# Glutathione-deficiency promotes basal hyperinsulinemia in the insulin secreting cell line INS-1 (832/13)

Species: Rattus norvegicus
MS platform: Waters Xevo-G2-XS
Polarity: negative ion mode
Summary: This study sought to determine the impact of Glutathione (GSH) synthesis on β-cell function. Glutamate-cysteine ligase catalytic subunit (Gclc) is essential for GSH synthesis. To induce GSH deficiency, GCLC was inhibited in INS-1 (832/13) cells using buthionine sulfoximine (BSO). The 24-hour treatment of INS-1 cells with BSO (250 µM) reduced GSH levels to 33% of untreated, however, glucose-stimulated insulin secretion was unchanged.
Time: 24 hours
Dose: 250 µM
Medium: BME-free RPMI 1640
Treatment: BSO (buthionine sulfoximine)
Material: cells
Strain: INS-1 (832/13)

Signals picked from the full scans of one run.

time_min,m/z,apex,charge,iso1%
7.09,441.970,8.0e3,-,-
7.09,316.867,7.9e3,-,-
7.09,220.879,7.2e3,-,-
7.09,421.202,6.3e4,-,-
7.09,323.355,2.8e4,-,-
7.09,421.369,2.3e4,-,-
7.09,260.872,2.2e4,-,-
7.09,584.907,9.4e3,-,-
7.09,464.951,8.6e3,-,-
7.09,345.009,8.6e3,-,-
7.09,540.930,6.6e3,-,-
7.10,707.028,3.6e4,-,-
7.10,671.010,3.1e4,1,21
7.10,689.018,2.5e4,1,24
7.10,306.049,9.6e3,-,-
7.10,211.001,5.6e3,-,-
7.10,748.981,5.6e3,-,-
7.10,129.018,3.4e4,1,5
7.10,389.049,2.9e4,-,-
7.10,173.007,2.9e4,-,-
7.10,647.323,2.2e4,-,-
7.10,522.981,1.3e4,-,-
7.10,85.028,7.7e3,-,-
7.10,280.022,7.2e3,-,-
7.10,210.998,5.6e3,-,-
7.11,382.995,8.0e4,1,13
7.11,615.118,2.0e4,1,21
7.11,584.267,1.8e4,2,53
7.11,535.035,1.5e4,-,-
7.11,267.016,1.4e4,-,-
7.11,463.014,1.1e4,-,-
7.11,111.007,9.2e3,-,-
7.12,833.751,7.1e3,3,152
7.12,395.126,5.8e3,1,30
7.12,424.047,6.1e4,1,15
7.12,1169.547,5.7e4,1,55
7.12,365.120,2.5e4,1,15
7.12,343.998,1.9e4,-,-
7.12,133.013,1.3e4,-,-
7.12,538.151,1.2e4,1,21
7.12,237.090,1.1e4,-,-
7.12,248.973,9.1e3,-,-
7.12,186.039,6.4e3,-,-
7.12,477.189,5.8e3,-,-
7.12,409.147,5.8e3,-,-
7.12,547.123,5.3e3,-,-
7.13,308.097,3.3e4,1,14
7.13,132.029,1.2e4,-,-
7.13,136.963,1.0e4,-,-
7.13,191.018,8.2e3,-,-
7.13,416.023,6.8e3,-,-
7.13,146.043,6.5e3,-,-
7.13,569.098,5.9e3,1,23
7.13,204.050,5.6e3,-,-
7.13,329.026,5.5e3,-,-
7.13,547.115,5.3e3,1,27
7.13,115.002,5.3e3,-,-
7.13,273.073,5.2e3,-,-
7.13,604.058,5.3e4,1,17
7.13,389.049,3.8e4,-,-
7.13,487.098,1.9e4,1,18
7.13,480.968,1.9e4,1,16
7.13,619.069,1.7e4,1,19
7.13,392.048,8.5e3,-,-
7.13,406.069,8.1e3,-,-
7.13,622.068,7.9e3,-,-
7.13,642.134,5.8e3,-,-
7.14,154.027,2.8e4,-,-
7.14,314.881,1.9e4,1,10
7.14,98.954,1.1e4,-,-
7.14,374.846,7.3e3,-,-
7.14,79.956,6.0e3,-,-
7.15,240.895,3.8e4,-,-
7.15,252.003,6.2e3,-,-
7.15,174.946,7.6e4,-,-
7.15,239.898,1.2e4,-,-
7.16,239.173,5.2e4,-,-
7.16,471.902,1.1e4,-,-
7.16,338.915,1.0e4,1,13
7.16,542.927,9.5e3,1,18
7.16,360.816,5.3e3,-,-
7.16,634.746,8.0e4,1,9
7.16,554.780,5.1e4,1,8
7.16,474.812,4.2e4,1,8
7.16,652.757,4.1e4,1,10
7.16,418.880,4.0e4,1,12
7.16,426.817,3.4e4,1,16
7.16,415.217,3.4e4,-,-
7.16,216.928,2.8e4,-,-
7.16,376.837,2.6e4,-,-
7.16,436.824,2.5e4,-,-
7.16,394.845,1.5e4,-,-
7.16,358.824,1.4e4,-,-
7.16,237.901,1.2e4,-,-
7.16,317.869,1.2e4,-,-
7.16,456.800,1.2e4,-,-
7.16,496.786,9.5e3,-,-
7.16,386.834,9.3e3,1,17
7.16,447.794,8.4e3,-,-
7.16,600.559,8.3e3,-,-
